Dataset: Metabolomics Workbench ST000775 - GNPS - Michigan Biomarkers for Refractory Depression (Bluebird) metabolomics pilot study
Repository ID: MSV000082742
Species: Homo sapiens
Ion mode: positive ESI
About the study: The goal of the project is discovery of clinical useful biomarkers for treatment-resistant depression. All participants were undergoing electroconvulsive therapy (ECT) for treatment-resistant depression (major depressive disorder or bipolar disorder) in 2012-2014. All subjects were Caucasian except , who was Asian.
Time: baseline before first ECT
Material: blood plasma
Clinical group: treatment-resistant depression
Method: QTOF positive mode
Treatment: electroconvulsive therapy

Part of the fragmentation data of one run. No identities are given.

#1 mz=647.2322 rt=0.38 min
[647.2386]=100.0,[629.2266]=39.4,[564.9138]=13.5,[548.9591]=23.0,[483.0359]=15.5,[482.9201]=24.7,[466.9423]=16.6,[401.0353]=14.2,[302.9457]=27.9,[300.9449]=20.1

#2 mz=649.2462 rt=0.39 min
[649.2494]=100.0,[632.2289]=5.8,[631.2487]=9.5,[613.2291]=5.9,[550.7762]=5.2,[531.2180]=5.0,[513.2150]=7.6,[484.9257]=7.1,[299.1370]=28.0,[294.8691]=6.2

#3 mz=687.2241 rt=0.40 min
[669.2213]=30.3,[669.1953]=33.3,[522.9144]=26.1,[506.9250]=29.8,[483.1316]=100.0,[465.1256]=34.3,[327.0360]=44.6,[292.8744]=25.7,[276.9005]=28.5,[136.9388]=23.0

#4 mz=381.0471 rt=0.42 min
[381.0475]=19.3,[299.0443]=100.0,[283.0686]=28.0,[283.0315]=3.7

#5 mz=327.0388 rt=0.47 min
[327.0418]=81.8,[291.0518]=3.7,[267.0762]=100.0,[266.8770]=5.3,[251.0494]=5.1,[245.0311]=13.8,[229.1371]=3.2,[162.9022]=9.2,[160.9003]=7.5

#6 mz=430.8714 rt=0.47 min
[430.8673]=5.8,[370.9991]=8.7,[369.0136]=6.7,[349.0829]=15.8,[332.8947]=39.7,[283.0480]=12.3,[267.0775]=100.0,[251.1004]=12.4,[234.9156]=23.1,[136.9400]=21.7

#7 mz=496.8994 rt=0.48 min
[364.0177]=39.0,[316.9167]=100.0,[283.1706]=38.7,[283.0527]=68.7,[269.0796]=58.6,[268.0677]=41.8,[267.0813]=41.7,[234.9266]=54.8,[218.9426]=83.2,[136.9397]=61.5

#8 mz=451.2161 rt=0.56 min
[451.2152]=100.0,[434.2161]=1.4,[331.1235]=1.0,[263.0931]=2.8,[245.0889]=19.3,[219.1046]=1.0,[217.0873]=2.1,[215.0736]=3.5,[199.0797]=1.9,[56.9669]=1.3

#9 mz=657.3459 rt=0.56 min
[657.3447]=21.9,[469.2252]=18.5,[451.2138]=100.0,[245.0841]=4.2

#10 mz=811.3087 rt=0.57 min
[811.3191]=7.0,[605.2313]=15.7,[436.3124]=7.3,[435.3134]=13.9,[434.3117]=7.6,[425.1362]=100.0

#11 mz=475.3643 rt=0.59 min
[475.3625]=100.0,[376.2588]=80.6,[302.1849]=2.7,[293.1837]=2.5,[100.1125]=7.4

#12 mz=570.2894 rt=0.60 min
[570.2859]=100.0,[195.0356]=97.0,[116.9672]=12.6

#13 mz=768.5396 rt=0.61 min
[768.5370]=17.8,[751.5112]=16.0,[393.2855]=77.2,[376.2582]=100.0

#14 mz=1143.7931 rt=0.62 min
[1143.7889]=18.5,[768.5360]=76.1,[751.5084]=30.9,[393.2850]=100.0,[376.2586]=50.9

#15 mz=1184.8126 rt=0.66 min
[1184.8252]=11.2,[809.5655]=38.3,[434.3126]=100.0

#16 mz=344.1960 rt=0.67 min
[344.1984]=76.0,[327.2050]=9.2,[327.0773]=100.0,[286.1454]=68.9,[285.2064]=15.2,[215.0253]=6.6,[201.0543]=30.8,[153.0722]=6.4,[85.0304]=22.9,[59.0629]=88.8

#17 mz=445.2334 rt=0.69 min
[445.2363]=100.0,[271.2060]=11.4,[253.1953]=5.5,[157.1005]=1.4,[59.0628]=35.6

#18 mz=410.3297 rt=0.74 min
[410.3270]=37.0,[393.2886]=4.4,[393.2426]=11.9,[376.2611]=6.5,[375.2906]=9.3,[357.2794]=100.0,[339.2710]=8.3,[309.1967]=5.0,[247.1700]=4.0,[149.0231]=21.5

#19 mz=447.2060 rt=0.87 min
[447.2068]=100.0,[430.2400]=2.3,[429.3326]=3.0,[391.1397]=8.9,[353.1873]=19.3,[297.1249]=7.0,[241.0612]=3.5,[195.0363]=4.5,[165.0307]=11.4,[59.0633]=2.6

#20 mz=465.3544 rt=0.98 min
[465.3524]=100.0,[448.2102]=18.0,[447.3429]=28.3,[429.3337]=24.0,[411.3289]=19.2,[405.1502]=10.4,[401.3451]=10.3,[349.0984]=7.7,[331.2611]=10.9,[59.0626]=56.3

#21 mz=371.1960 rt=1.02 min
[371.1964]=100.0,[353.1432]=9.4,[315.1364]=91.7,[268.2611]=20.2,[259.0794]=12.1,[231.0826]=11.4,[195.0372]=13.0,[175.0153]=35.7,[116.9662]=16.9,[59.0625]=97.8

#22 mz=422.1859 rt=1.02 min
[405.1582]=100.0,[377.2685]=4.8,[349.0955]=85.0,[293.0305]=22.4,[227.0438]=3.1,[175.0167]=12.7

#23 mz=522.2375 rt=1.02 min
[522.2322]=9.4,[505.2216]=16.2,[449.1472]=100.0,[393.0850]=40.9,[337.0235]=13.7,[260.9933]=6.8,[163.0128]=3.3

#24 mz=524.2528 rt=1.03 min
[524.2496]=7.3,[507.2274]=6.8,[451.1642]=100.0,[433.1558]=4.5,[395.0992]=33.4,[387.1912]=7.6,[377.0847]=5.6,[331.1277]=16.5,[321.0301]=3.7

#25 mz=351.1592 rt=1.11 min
[351.1597]=34.6,[295.0938]=10.7,[277.0841]=100.0,[259.0767]=15.0,[232.9685]=7.9,[231.0816]=21.2,[221.1028]=5.3,[205.0996]=5.9,[193.0643]=70.7,[133.0296]=6.6

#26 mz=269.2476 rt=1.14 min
[269.2500]=100.0,[252.1774]=19.8,[191.1821]=17.3,[137.1294]=48.7,[127.1169]=35.2,[123.1161]=41.6,[121.0310]=13.7,[111.1155]=17.5,[109.1132]=17.4,[69.0731]=17.3

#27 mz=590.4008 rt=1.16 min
[590.4002]=100.0,[581.8856]=19.8,[531.2473]=9.4,[427.3030]=3.1,[385.2655]=3.0,[291.2296]=8.7,[247.2003]=4.7,[177.1100]=3.9,[133.0872]=6.3,[89.0611]=3.8

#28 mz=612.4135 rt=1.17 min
[612.4098]=100.0,[603.9019]=16.7,[595.1617]=41.4,[539.0988]=11.9,[483.0277]=3.6,[291.2317]=4.8,[279.1153]=7.6,[223.0526]=4.0,[177.1131]=4.5,[133.0862]=4.5

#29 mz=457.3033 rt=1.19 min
[457.3041]=100.0,[404.3275]=1.8,[399.2507]=12.6,[398.2433]=1.8,[396.9865]=3.7,[337.2079]=5.1,[314.9829]=4.4,[299.1651]=3.5,[59.0623]=35.7

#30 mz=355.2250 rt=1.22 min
[355.2234]=100.0,[338.2760]=8.1,[299.1636]=15.2,[255.1452]=11.7,[255.1282]=7.0,[199.0725]=42.9,[149.0249]=7.2,[143.0135]=8.8,[104.0739]=4.5,[59.0633]=25.4

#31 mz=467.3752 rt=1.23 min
[449.3758]=22.8,[449.3525]=60.8,[431.3518]=74.5,[413.3382]=100.0,[403.3640]=57.7,[403.3484]=10.8,[399.2517]=14.3,[347.3250]=20.1,[195.0313]=20.0,[59.0622]=11.0

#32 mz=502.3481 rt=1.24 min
[502.3497]=100.0,[493.8275]=49.3,[485.3961]=18.3,[485.3629]=23.5,[467.3831]=18.8,[430.7625]=16.0,[422.3802]=18.3,[407.3421]=19.1,[361.2765]=29.9,[352.7499]=15.6

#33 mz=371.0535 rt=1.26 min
[371.0523]=100.0,[329.0038]=38.5,[232.9864]=20.8,[215.0827]=37.7,[195.0408]=20.5,[195.0322]=45.3,[159.0239]=43.7,[116.9639]=14.7,[59.0722]=10.5,[59.0629]=63.7

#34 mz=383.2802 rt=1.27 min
[365.3246]=27.1,[301.1412]=100.0,[271.1494]=80.4,[262.9912]=23.0,[261.0192]=17.1,[253.1943]=22.5,[174.9220]=18.7,[165.0916]=13.6,[157.1011]=22.2,[59.0625]=18.6

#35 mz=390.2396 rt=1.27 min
[390.2379]=100.0,[373.2994]=4.9,[372.0598]=8.5,[355.2734]=2.1,[306.1802]=23.2,[222.1179]=1.7,[196.0379]=10.8,[195.0344]=7.9,[116.9689]=4.5,[57.0717]=7.1

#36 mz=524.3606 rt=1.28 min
[524.3593]=100.0,[515.8478]=40.6,[515.8289]=16.5,[481.2311]=26.2,[451.1632]=9.5,[395.1095]=11.9,[391.2489]=17.7,[177.1171]=12.9,[165.0880]=10.5,[133.0825]=8.6

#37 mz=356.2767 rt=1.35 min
[339.2902]=7.6,[339.2581]=12.7,[321.2772]=15.7,[227.1258]=100.0,[165.0930]=20.9,[121.0704]=3.9,[121.0637]=12.1,[89.0620]=9.3,[59.0678]=5.3,[57.0730]=9.6

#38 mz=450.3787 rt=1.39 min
[450.3748]=100.0,[433.3569]=33.7,[433.3214]=8.8,[433.1866]=33.9,[433.1516]=57.7,[397.3061]=14.0,[289.2330]=15.9,[195.0347]=13.7,[145.1245]=43.7,[73.0659]=32.5

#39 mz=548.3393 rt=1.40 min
[531.3818]=13.0,[505.2540]=6.6,[505.2302]=47.4,[487.2273]=3.6,[385.2700]=4.6,[184.0721]=100.0,[124.9991]=6.4

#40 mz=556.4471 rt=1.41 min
[556.4407]=60.9,[539.4255]=61.2,[521.4161]=100.0,[503.4087]=52.2,[467.3966]=9.2,[393.3764]=6.5,[391.3573]=14.1,[379.2806]=5.8,[375.3162]=5.8,[223.1693]=7.3

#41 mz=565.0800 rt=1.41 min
[565.0759]=6.9,[523.3329]=3.3,[504.1746]=3.6,[371.0509]=100.0,[329.0020]=10.4,[310.9933]=6.2,[195.0349]=20.9

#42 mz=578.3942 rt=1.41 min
[578.3912]=12.0,[561.2721]=8.9,[520.3377]=100.0,[502.3258]=4.5,[451.1633]=11.2,[184.0726]=13.4,[104.1074]=3.6

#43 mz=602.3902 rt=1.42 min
[602.3824]=7.6,[544.3386]=100.0,[542.3088]=4.1,[526.3266]=8.5,[479.1855]=6.9,[184.0720]=15.1,[104.1066]=7.4

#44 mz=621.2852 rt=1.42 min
[621.2842]=100.0,[561.2783]=2.3,[559.2938]=24.2,[559.2556]=3.4,[558.3047]=1.1,[541.4498]=3.4,[506.7325]=4.3,[503.2517]=3.2,[184.0827]=3.3,[104.1067]=10.7

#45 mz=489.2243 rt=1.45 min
[489.2259]=100.0,[472.4038]=2.4,[472.3354]=6.3,[392.3488]=2.2,[295.1421]=2.1,[278.2281]=1.9,[237.0834]=4.5,[195.0348]=6.4,[105.0714]=2.1,[59.0629]=35.9

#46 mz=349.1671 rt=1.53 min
[349.1655]=100.0,[332.1881]=4.8,[331.9553]=7.2,[307.9826]=15.1,[286.8921]=9.3,[285.1748]=16.4,[279.9566]=4.4,[267.1833]=3.2,[267.1618]=38.0,[59.0632]=5.6

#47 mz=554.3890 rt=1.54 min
[554.3934]=13.9,[537.4111]=3.2,[519.4049]=4.7,[496.3388]=100.0,[478.3286]=4.5,[184.0735]=47.4

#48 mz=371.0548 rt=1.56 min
[371.0557]=100.0,[353.0411]=8.4,[329.0152]=16.1,[310.9937]=10.5,[292.9994]=17.8,[268.9500]=7.3,[251.1786]=7.0,[195.0376]=86.7,[116.9692]=52.0,[59.0630]=25.0

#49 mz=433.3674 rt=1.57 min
[433.3633]=100.0,[416.3106]=12.9,[415.3533]=57.7,[341.2673]=9.5,[321.0277]=6.9,[317.1704]=6.9,[289.2944]=10.9,[239.1065]=8.0,[238.9983]=15.3,[195.0317]=21.0

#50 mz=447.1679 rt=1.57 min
[447.1680]=100.0,[387.2180]=11.6,[371.0538]=5.5,[327.1846]=26.4,[285.1691]=13.9,[267.1631]=80.2,[253.0911]=30.2,[195.0371]=38.3,[116.9699]=5.4,[59.0627]=5.8

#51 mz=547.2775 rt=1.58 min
[547.2766]=38.0,[530.3754]=100.0,[529.3421]=31.1,[404.2378]=17.3,[403.2252]=14.5,[292.2351]=12.5,[248.2121]=9.4,[185.0759]=19.0,[184.0728]=88.6,[104.1069]=18.0

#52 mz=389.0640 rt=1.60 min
[389.0647]=3.5,[371.0571]=16.9,[195.0362]=100.0,[134.9794]=3.4,[116.9678]=30.0

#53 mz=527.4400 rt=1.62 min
[527.4392]=100.0,[510.4021]=6.3,[502.3257]=1.4,[386.2707]=3.1,[333.3358]=2.9,[328.2041]=4.8,[327.2037]=6.4,[133.0838]=5.1,[89.0588]=2.0,[59.0626]=29.0

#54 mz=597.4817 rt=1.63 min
[597.4760]=100.0,[535.2843]=32.8,[534.2774]=8.2,[498.3363]=6.7,[497.3367]=7.1,[479.2654]=9.6,[431.1785]=6.1,[184.0756]=9.0,[104.1069]=18.1,[59.0630]=19.6

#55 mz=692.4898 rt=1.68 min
[692.4879]=100.0,[675.4666]=10.7,[632.2513]=7.0,[534.2864]=7.4,[518.3234]=18.3,[498.3438]=78.4,[497.3423]=27.7,[496.3347]=7.3,[480.3326]=4.8,[184.0721]=9.9

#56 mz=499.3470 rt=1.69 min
[499.3476]=100.0,[482.3919]=1.7,[481.3356]=8.8,[457.1526]=3.7,[250.9878]=1.9,[186.0783]=7.8,[185.0772]=6.1,[184.0727]=10.6,[105.1118]=1.9,[104.1077]=2.7

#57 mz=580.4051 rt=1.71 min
[580.4130]=8.4,[522.3561]=100.0,[184.0741]=52.2

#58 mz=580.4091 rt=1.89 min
[522.3538]=100.0,[504.3431]=6.1,[184.0734]=12.8

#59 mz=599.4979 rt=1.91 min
[599.4951]=78.5,[337.2039]=11.2,[319.1938]=100.0,[59.0629]=15.6

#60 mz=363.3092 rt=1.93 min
[363.3055]=51.1,[321.2286]=15.6,[304.2286]=10.0,[304.2215]=10.9,[303.2155]=100.0,[286.2202]=5.3,[251.0386]=9.9,[195.1225]=14.5,[133.0854]=4.5,[89.0615]=5.1
